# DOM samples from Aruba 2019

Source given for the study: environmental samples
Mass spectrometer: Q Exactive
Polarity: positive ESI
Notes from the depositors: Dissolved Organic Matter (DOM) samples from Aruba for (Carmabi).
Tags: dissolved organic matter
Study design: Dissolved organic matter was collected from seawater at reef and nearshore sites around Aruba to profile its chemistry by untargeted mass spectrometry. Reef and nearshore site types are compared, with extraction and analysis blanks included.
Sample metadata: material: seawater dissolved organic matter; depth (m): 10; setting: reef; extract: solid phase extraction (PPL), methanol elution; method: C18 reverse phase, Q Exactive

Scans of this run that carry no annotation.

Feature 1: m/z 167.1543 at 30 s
(84.9602,100)|(102.9706,27)|(120.9809,15)|(125.0710,4)|
(125.9864,3)|(138.9912,2)|(139.1227,3)|(143.9967,5)|
(167.1541,75)

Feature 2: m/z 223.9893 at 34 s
(86.9932,2)|(100.0248,3)|(105.0036,4)|(110.0090,3)|
(128.0193,18)|(130.0168,3)|(134.9989,8)|(153.0095,2)|
(162.9938,7)|(172.9780,5)|(190.9886,29)|(200.9232,29)|
(200.9728,23)|(218.9346,18)|(218.9835,100)

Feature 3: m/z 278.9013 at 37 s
(80.9484,10)|(82.9456,4)|(102.0919,2)|(116.0710,2)|
(128.0195,7)|(162.0918,3)|(164.9205,100)|(166.0533,3)|
(217.1340,3)|(261.0888,3)|(261.1236,15)|(262.1071,2)

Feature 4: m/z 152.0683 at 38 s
(82.0143,3)|(83.0149,10)|(86.0606,3)|(86.9932,5)|
(87.9939,11)|(100.0248,15)|(101.0255,51)|(105.0036,12)|
(106.0044,30)|(107.9601,6)|(110.0090,3)|(111.0098,12)|
(118.0351,3)|(119.0360,9)|(119.9878,4)|(124.0148,3)|
(128.0194,20)|(129.0205,100)|(147.0309,9)|(152.0682,42)

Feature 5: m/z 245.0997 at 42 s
(80.9484,100)|(82.9455,50)|(86.9931,4)|(100.0248,8)|
(105.0036,6)|(107.0411,2)|(110.0089,8)|(126.8956,3)|
(128.0194,52)|(146.0300,6)|(180.9156,2)|(180.9599,5)|
(198.9259,82)|(216.9366,55)|(221.9419,74)|(221.9833,5)|
(230.9224,2)|(239.9521,13)|(245.1000,76)

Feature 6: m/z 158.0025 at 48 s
(78.9976,18)|(84.9602,8)|(97.0080,54)|(98.0605,2)|
(102.9708,2)|(106.9923,81)|(112.0759,2)|(125.0027,100)|
(158.0024,3)

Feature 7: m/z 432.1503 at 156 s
(95.0496,17)|(215.1069,16)|(217.0862,18)|(245.0809,17)|
(259.0946,21)|(263.0919,16)|(277.1074,18)|(287.0913,34)|
(287.1270,21)|(289.1051,22)|(291.0859,16)|(305.1025,34)|
(315.0868,29)|(315.1231,23)|(323.1119,21)|(333.0966,65)|
(333.1330,24)|(337.0913,16)|(343.1177,19)|(351.1074,79)|
(361.0892,39)|(361.1300,28)|(369.1157,37)|(379.0996,100)|
(379.1484,33)|(397.1097,73)|(397.1518,21)|(415.1201,24)

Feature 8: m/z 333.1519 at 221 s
(79.0549,3)|(83.0498,3)|(93.0702,5)|(95.0496,4)|
(105.0702,4)|(107.0859,4)|(109.0652,4)|(133.1014,3)|
(135.0808,5)|(145.1016,3)|(157.1013,4)|(163.0755,4)|
(171.1175,4)|(187.1118,3)|(199.1107,4)|(227.1073,4)|
(241.1229,4)|(262.1151,3)|(269.1191,3)|(273.1256,5)|
(280.1255,4)|(287.1321,5)|(298.1013,5)|(298.1357,4)|
(315.0974,4)|(315.1294,7)|(315.1671,4)|(333.1494,100)

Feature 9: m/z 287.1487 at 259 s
(79.0548,16)|(81.0705,24)|(83.0497,9)|(93.0702,7)|
(95.0497,7)|(97.0651,12)|(107.0494,23)|(107.0857,7)|
(109.0651,10)|(111.0444,24)|(113.0600,34)|(119.0856,7)|
(123.0805,6)|(125.0599,82)|(135.0806,5)|(149.0967,6)|
(153.0546,100)|(163.0753,7)|(165.0912,17)|(169.0859,90)|
(177.0912,7)|(205.1226,5)|(211.0963,28)|(223.0945,7)|
(229.1060,13)|(251.1280,5)|(269.1376,49)|(287.1467,57)

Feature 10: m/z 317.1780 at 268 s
(81.0704,14)|(83.0497,5)|(93.0704,11)|(95.0495,7)|
(95.0859,14)|(105.0702,9)|(107.0858,14)|(109.0652,6)|
(111.0808,5)|(119.0859,9)|(121.0652,8)|(121.1016,7)|
(123.1170,8)|(131.0860,6)|(135.0806,6)|(145.1015,6)|
(149.0965,6)|(153.0910,6)|(157.1008,6)|(171.1160,6)|
(173.1321,10)|(181.0860,7)|(183.1171,5)|(229.0880,6)|
(271.1341,7)|(282.1416,7)|(299.1346,6)|(317.1800,100)

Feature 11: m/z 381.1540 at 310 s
(100.1125,21)|(107.0857,12)|(109.0653,12)|(135.0806,14)|
(145.1009,14)|(157.1008,14)|(171.1169,14)|(187.1119,14)|
(215.1064,13)|(225.1274,13)|(229.1226,16)|(243.1377,14)|
(253.1228,13)|(257.1170,15)|(271.1309,21)|(289.1408,14)|
(299.1256,20)|(299.1615,18)|(317.1361,33)|(317.1731,12)|
(327.1566,13)|(335.1462,15)|(345.1305,24)|(345.1675,18)|
(363.1398,32)|(363.1837,16)|(364.1423,17)|(381.1487,100)

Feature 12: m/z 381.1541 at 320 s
(100.1124,57)|(107.0858,27)|(133.1012,30)|(135.0805,26)|
(145.1011,26)|(146.1174,33)|(157.1011,27)|(159.1167,27)|
(171.1168,32)|(187.1115,29)|(215.1063,29)|(229.1225,31)|
(243.1381,26)|(257.1538,29)|(271.1332,39)|(289.1430,27)|
(299.1282,43)|(299.1646,38)|(317.1385,66)|(317.1743,38)|
(327.1596,29)|(335.1494,35)|(345.1334,39)|(345.1705,53)|
(363.1395,64)|(363.1836,44)|(364.1411,27)|(381.1520,100)

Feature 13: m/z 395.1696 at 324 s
(105.0704,17)|(107.0858,18)|(109.0650,21)|(119.0857,18)|
(133.1015,22)|(135.0809,17)|(145.1008,18)|(157.1013,20)|
(171.1165,22)|(199.1111,20)|(211.1474,16)|(215.1068,17)|
(225.1286,20)|(229.1219,24)|(243.1384,23)|(267.1384,26)|
(271.1330,25)|(285.1483,33)|(289.1431,18)|(313.1435,42)|
(331.1543,47)|(341.1375,24)|(349.1662,25)|(359.1487,41)|
(360.1484,22)|(377.1592,57)|(378.1567,23)|(395.1677,100)

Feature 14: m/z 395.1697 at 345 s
(93.0703,24)|(109.0652,26)|(121.1014,23)|(123.0805,24)|
(135.0804,21)|(151.0749,24)|(157.1015,21)|(159.1168,25)|
(171.1169,24)|(173.0961,22)|(215.1067,21)|(239.1435,21)|
(243.1389,22)|(257.1529,21)|(271.1325,25)|(285.1489,36)|
(289.1435,26)|(313.1434,39)|(313.1799,23)|(331.1544,50)|
(341.1389,27)|(349.1645,23)|(359.1455,28)|(359.1866,32)|
(360.1492,27)|(377.1578,57)|(378.1599,35)|(395.1646,100)

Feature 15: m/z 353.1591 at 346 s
(119.0857,31)|(123.0808,31)|(133.1012,31)|(145.1011,33)|
(157.1014,30)|(159.1172,35)|(161.0964,28)|(171.1169,34)|
(173.0959,28)|(187.1113,36)|(197.1332,28)|(201.1271,34)|
(229.1228,47)|(233.1167,27)|(243.1381,49)|(247.1322,30)|
(261.1486,31)|(271.1329,56)|(271.1687,28)|(275.1278,42)|
(289.1435,69)|(307.1534,46)|(317.1383,60)|(317.1743,39)|
(335.1487,68)|(335.1852,33)|(336.1479,28)|(353.1577,100)

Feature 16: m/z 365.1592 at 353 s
(107.0857,19)|(109.0649,20)|(119.0858,19)|(121.1015,19)|
(147.0806,20)|(157.1012,25)|(159.1167,21)|(171.1164,22)|
(173.0961,21)|(187.1115,19)|(199.1114,19)|(213.1272,22)|
(241.1224,21)|(255.1379,29)|(257.1534,18)|(259.1326,22)|
(273.1481,24)|(283.1331,28)|(283.1694,26)|(287.1282,18)|
(301.1434,45)|(301.1802,29)|(319.1540,27)|(329.1379,30)|
(329.1752,30)|(347.1487,49)|(347.1857,42)|(365.1575,100)

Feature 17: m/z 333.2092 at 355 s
(81.0705,12)|(93.0703,7)|(95.0861,14)|(97.1016,7)|
(105.0703,10)|(107.0859,8)|(109.1016,10)|(119.0858,13)|
(123.0806,6)|(133.1013,9)|(145.1020,7)|(157.1012,7)|
(159.1170,7)|(165.0903,7)|(183.1164,6)|(185.1329,7)|
(189.1635,9)|(227.1429,9)|(241.1585,6)|(269.1173,6)|
(269.1539,12)|(273.1494,7)|(287.1646,11)|(297.1488,10)|
(315.1235,7)|(315.1597,17)|(315.1984,9)|(333.2115,100)

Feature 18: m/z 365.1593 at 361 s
(105.0705,19)|(109.0652,16)|(119.0857,17)|(123.0808,17)|
(133.1012,18)|(145.1012,16)|(149.0963,17)|(157.1012,23)|
(161.0962,17)|(171.1170,21)|(187.1120,16)|(213.1273,19)|
(227.1429,20)|(241.1218,21)|(255.1383,26)|(259.1338,18)|
(273.1488,24)|(283.1333,22)|(283.1693,19)|(301.1443,39)|
(301.1801,25)|(311.1644,18)|(319.1544,29)|(329.1385,33)|
(329.1755,34)|(347.1485,36)|(347.1860,42)|(365.1574,100)

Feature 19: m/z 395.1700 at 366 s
(107.0862,29)|(109.0650,29)|(119.0860,29)|(123.0807,27)|
(133.1012,34)|(135.0808,25)|(145.1013,26)|(157.1015,27)|
(159.1172,26)|(161.0964,24)|(169.1012,25)|(173.0960,24)|
(215.1068,25)|(229.1222,24)|(243.1382,28)|(271.1332,27)|
(285.1487,25)|(313.1433,44)|(313.1799,28)|(331.1543,51)|
(349.1637,32)|(359.1464,43)|(359.1856,26)|(360.1484,32)|
(377.1545,58)|(377.2031,31)|(378.1574,31)|(395.1659,100)

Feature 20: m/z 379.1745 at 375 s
(95.0860,11)|(107.0858,12)|(109.0650,11)|(119.0857,14)|
(121.1012,10)|(123.0806,13)|(135.0801,11)|(147.0804,11)|
(157.1011,15)|(161.0962,11)|(171.1171,13)|(175.1120,10)|
(187.1113,12)|(227.1430,11)|(255.1381,16)|(269.1537,19)|
(273.1483,13)|(287.1640,11)|(297.1487,19)|(301.1435,14)|
(315.1589,28)|(319.1543,11)|(333.1686,15)|(343.1537,22)|
(343.1905,12)|(361.1640,34)|(362.1652,15)|(379.1729,100)

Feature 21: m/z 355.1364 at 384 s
(81.0704,8)|(95.0860,10)|(101.0600,16)|(107.0858,8)|
(109.0651,9)|(109.1015,9)|(119.0859,10)|(121.1013,10)|
(131.0854,8)|(133.1016,9)|(135.0804,7)|(145.1011,8)|
(147.1168,8)|(159.1168,9)|(161.0958,8)|(171.1171,7)|
(185.1325,7)|(231.1385,10)|(273.1479,13)|(274.1513,10)|
(291.1586,14)|(292.1628,10)|(319.1536,15)|(319.1897,7)|
(320.1558,19)|(337.1652,12)|(338.1664,16)|(355.1361,100)

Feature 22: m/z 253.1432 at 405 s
(81.0705,31)|(93.0702,29)|(95.0860,44)|(97.0653,30)|
(105.0702,33)|(107.0860,63)|(109.0651,37)|(109.1016,30)|
(119.0859,54)|(121.1012,35)|(123.0805,50)|(125.0963,30)|
(133.1013,47)|(135.0803,34)|(141.0909,30)|(147.1168,43)|
(149.0961,26)|(155.0704,30)|(161.0962,31)|(175.1116,47)|
(189.1278,46)|(193.1223,48)|(207.1378,82)|(209.1534,27)|
(217.1224,51)|(235.1328,86)|(235.1684,41)|(253.1420,100)

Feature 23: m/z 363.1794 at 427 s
(81.0704,6)|(93.0705,6)|(95.0860,8)|(107.0857,6)|
(109.0651,5)|(119.0857,7)|(121.1018,7)|(133.1013,6)|
(135.0806,6)|(145.1013,6)|(149.0964,4)|(157.1017,6)|
(159.1179,4)|(163.1120,5)|(169.1012,5)|(173.0966,5)|
(183.1170,5)|(257.1539,5)|(271.1696,5)|(281.1546,6)|
(285.1495,5)|(299.1637,14)|(303.1609,4)|(317.1750,11)|
(327.1599,11)|(345.1694,22)|(345.2072,5)|(363.1782,100)

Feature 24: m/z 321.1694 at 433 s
(81.0705,10)|(93.0705,8)|(95.0861,8)|(105.0700,8)|
(107.0858,18)|(109.0652,9)|(119.0859,13)|(121.1013,11)|
(123.0808,8)|(133.1012,11)|(145.1013,11)|(147.1166,9)|
(149.0959,9)|(157.1012,8)|(159.1173,14)|(161.0963,9)|
(171.1168,8)|(173.0963,8)|(197.1330,8)|(215.1433,8)|
(247.1697,18)|(257.1541,19)|(275.1646,15)|(285.1490,13)|
(285.1850,8)|(303.1591,26)|(303.1954,11)|(321.1680,100)

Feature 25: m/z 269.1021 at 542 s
(91.0547,4)|(151.0240,11)|(169.0346,20)|(227.0552,27)|
(245.0658,100)|(247.0453,6)

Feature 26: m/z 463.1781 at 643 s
(89.0602,3)|(91.0546,6)|(127.0367,2)|(133.0860,2)|
(167.9936,7)|(227.0220,12)|(229.0013,14)|(247.0120,5)|
(285.0425,5)|(287.0219,12)|(303.0532,23)|(305.0325,100)|
(323.0434,5)|(337.1612,2)

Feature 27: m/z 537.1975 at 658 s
(88.0762,3)|(91.0542,3)|(95.0859,3)|(109.1015,3)|
(222.1314,3)|(266.1573,10)|(268.9782,28)|(276.1779,8)|
(283.0306,4)|(285.0094,3)|(286.9888,6)|(294.1519,7)|
(304.1734,3)|(312.1626,14)|(322.1833,5)|(359.0615,45)|
(361.0410,8)|(386.2873,8)|(414.2825,7)|(417.3290,4)|
(432.2934,6)|(435.3403,5)|(445.3239,3)|(463.3351,6)|
(473.3564,11)|(491.3663,6)|(501.3506,17)|(519.3615,100)

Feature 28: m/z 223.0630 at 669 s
(115.5139,12)|(149.0228,20)|(163.1119,15)|(223.0634,100)

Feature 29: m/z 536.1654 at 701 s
(91.0579,12)|(149.0449,20)|(167.0554,27)|(221.0842,4)|
(223.0636,5)|(225.0428,5)|(239.0950,8)|(281.0509,15)|
(283.0303,8)|(299.0616,100)|(344.9763,16)|(359.0284,8)|
(415.0367,12)|(503.1074,3)

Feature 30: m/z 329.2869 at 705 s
(81.0704,4)|(83.0860,12)|(87.0269,8)|(97.1016,10)|
(329.2875,100)

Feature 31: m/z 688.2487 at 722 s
(91.0579,14)|(149.0448,13)|(167.0555,20)|(221.0843,3)|
(225.0434,4)|(239.0949,6)|(243.0867,4)|(245.0664,3)|
(281.0509,12)|(283.0301,4)|(299.0619,100)|(299.0926,5)|
(344.9763,16)|(359.0275,8)|(415.0366,13)|(503.1074,6)

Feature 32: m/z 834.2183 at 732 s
(91.0579,81)|(93.0372,4)|(114.0735,4)|(149.0449,13)|
(167.0556,20)|(223.0636,26)|(225.0428,29)|(227.0219,7)|
(266.9995,3)|(268.9785,21)|(281.0508,10)|(283.0302,8)|
(285.0096,65)|(297.0833,3)|(299.0617,80)|(303.0202,14)|
(324.9871,5)|(341.0175,6)|(342.9970,6)|(344.9773,3)|
(355.0700,100)|(359.0284,64)|(371.1012,19)|(373.0806,12)|
(415.0382,2)|(429.0893,25)|(445.1211,5)|(447.0992,3)

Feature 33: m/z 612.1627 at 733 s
(91.0579,16)|(167.0555,2)|(223.0634,31)|(225.0425,29)|
(227.0223,7)|(268.9787,5)|(281.0507,12)|(283.0292,6)|
(285.0094,16)|(297.0818,13)|(299.0615,100)|(303.0208,3)|
(355.0697,52)|(357.0687,4)|(371.1017,5)|(373.0811,6)

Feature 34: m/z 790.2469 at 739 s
(91.0579,75)|(149.0449,17)|(167.0554,21)|(221.0847,5)|
(223.0639,15)|(225.0431,20)|(227.0220,3)|(237.0793,100)|
(239.0948,11)|(266.9999,3)|(268.9783,13)|(281.0505,12)|
(283.0307,6)|(285.0096,49)|(299.0617,93)|(303.0196,10)|
(311.0980,3)|(324.9874,5)|(341.0195,3)|(342.9979,5)|
(344.9750,9)|(355.0698,81)|(359.0282,72)|(371.1017,18)|
(373.0800,13)|(415.0367,6)|(429.0885,22)|(445.1206,5)

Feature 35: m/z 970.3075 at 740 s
(91.0579,53)|(149.0449,18)|(167.0554,28)|(171.0471,6)|
(221.0844,14)|(225.0429,26)|(225.0771,3)|(227.0218,8)|
(239.0947,34)|(243.0863,9)|(245.0657,4)|(268.9785,9)|
(281.0506,11)|(283.0314,6)|(285.0097,33)|(299.0617,78)|
(299.0951,36)|(303.0200,6)|(303.0545,3)|(342.9975,3)|
(344.9757,13)|(355.0699,100)|(359.0279,25)|(373.0771,11)|
(415.0364,9)|(418.9942,8)|(429.0873,8)|(503.1083,3)

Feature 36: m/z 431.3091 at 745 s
(90.9771,17)|(158.9641,12)|(164.0403,25)|(165.0481,49)|
(226.9514,10)|(431.3089,100)

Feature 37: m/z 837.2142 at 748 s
(91.0579,100)|(149.0448,22)|(167.0555,35)|(223.0636,23)|
(224.0646,10)|(225.0424,22)|(226.0434,10)|(268.9774,9)|
(285.0093,36)|(286.0096,20)|(287.0076,13)|(299.0610,38)|
(300.0619,26)|(301.0592,12)|(355.0699,51)|(356.0704,47)|
(357.0681,24)|(358.0689,15)|(359.0286,26)|(360.0294,24)|
(361.0264,17)|(362.0266,9)|(371.1017,11)|(372.1026,9)|
(418.9953,13)|(419.9948,12)|(430.0889,9)|(476.0036,12)

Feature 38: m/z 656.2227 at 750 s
(91.0578,11)|(149.0449,14)|(167.0554,20)|(221.0840,3)|
(223.0640,2)|(225.0428,4)|(239.0948,7)|(243.0865,2)|
(281.0510,15)|(283.0298,5)|(299.0617,100)|(344.9762,16)|
(359.0271,9)|(415.0367,16)|(503.1082,7)

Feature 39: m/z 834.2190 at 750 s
(75.0269,3)|(91.0579,81)|(93.0370,4)|(114.0737,4)|
(149.0448,12)|(167.0556,20)|(223.0636,30)|(225.0428,35)|
(227.0224,12)|(239.0942,3)|(266.9982,3)|(268.9782,17)|
(281.0508,12)|(283.0312,9)|(285.0097,67)|(297.0830,4)|
(299.0615,79)|(303.0199,15)|(324.9851,4)|(341.0189,4)|
(342.9958,4)|(355.0699,100)|(359.0281,64)|(371.1019,23)|
(373.0803,16)|(426.9828,2)|(429.0877,21)|(445.1202,5)

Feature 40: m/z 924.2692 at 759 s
(91.0578,100)|(114.0734,5)|(149.0450,15)|(167.0553,33)|
(223.0634,17)|(225.0429,26)|(227.0226,9)|(237.0788,6)|
(239.0952,8)|(266.9989,5)|(268.9780,17)|(281.0504,10)|
(283.0306,7)|(285.0095,62)|(297.0830,4)|(299.0616,67)|
(303.0199,12)|(324.9868,7)|(341.0174,6)|(342.9965,12)|
(344.9757,7)|(355.0698,96)|(359.0282,77)|(371.1020,21)|
(373.0803,14)|(415.0361,7)|(429.0885,27)|(445.0776,13)

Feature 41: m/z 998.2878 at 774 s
(91.0578,85)|(93.0371,3)|(114.0736,4)|(149.0448,20)|
(167.0554,28)|(221.0839,5)|(223.0634,15)|(225.0427,27)|
(227.0220,7)|(239.0947,10)|(266.9989,3)|(268.9781,23)|
(281.0509,11)|(283.0302,7)|(285.0095,74)|(299.0615,83)|
(303.0199,13)|(324.9864,7)|(341.0167,9)|(342.9969,8)|
(344.9756,7)|(355.0698,100)|(359.0282,78)|(371.1009,22)|
(373.0802,12)|(415.0367,5)|(429.0887,28)|(445.1207,4)

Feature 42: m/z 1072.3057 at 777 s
(91.0579,100)|(114.0739,4)|(149.0447,16)|(167.0554,30)|
(221.0848,5)|(223.0637,13)|(225.0426,28)|(227.0225,6)|
(239.0948,10)|(266.9995,5)|(268.9786,22)|(281.0507,11)|
(283.0304,8)|(285.0096,80)|(299.0616,84)|(303.0197,13)|
(324.9876,5)|(341.0159,9)|(342.9987,10)|(344.9759,7)|
(355.0697,100)|(359.0281,86)|(359.0735,4)|(371.1009,19)|
(373.0803,14)|(415.0368,6)|(429.0883,21)|(445.1206,5)

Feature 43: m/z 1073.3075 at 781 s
(91.0579,90)|(149.0451,19)|(167.0552,25)|(168.0552,7)|
(223.0644,13)|(225.0429,30)|(226.0443,6)|(239.0959,12)|
(268.9771,15)|(281.0514,13)|(283.0305,8)|(285.0098,60)|
(286.0101,22)|(299.0616,66)|(300.0627,24)|(303.0208,13)|
(341.0167,7)|(355.0702,100)|(355.1123,7)|(356.0701,46)|
(359.0280,63)|(360.0290,30)|(371.1006,25)|(372.0963,6)|
(373.0817,15)|(374.0826,9)|(429.0886,23)|(430.0886,15)

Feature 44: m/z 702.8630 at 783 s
(90.9771,27)|(158.9641,38)|(226.9514,100)|(294.9387,5)|
(362.9261,21)|(430.9137,5)
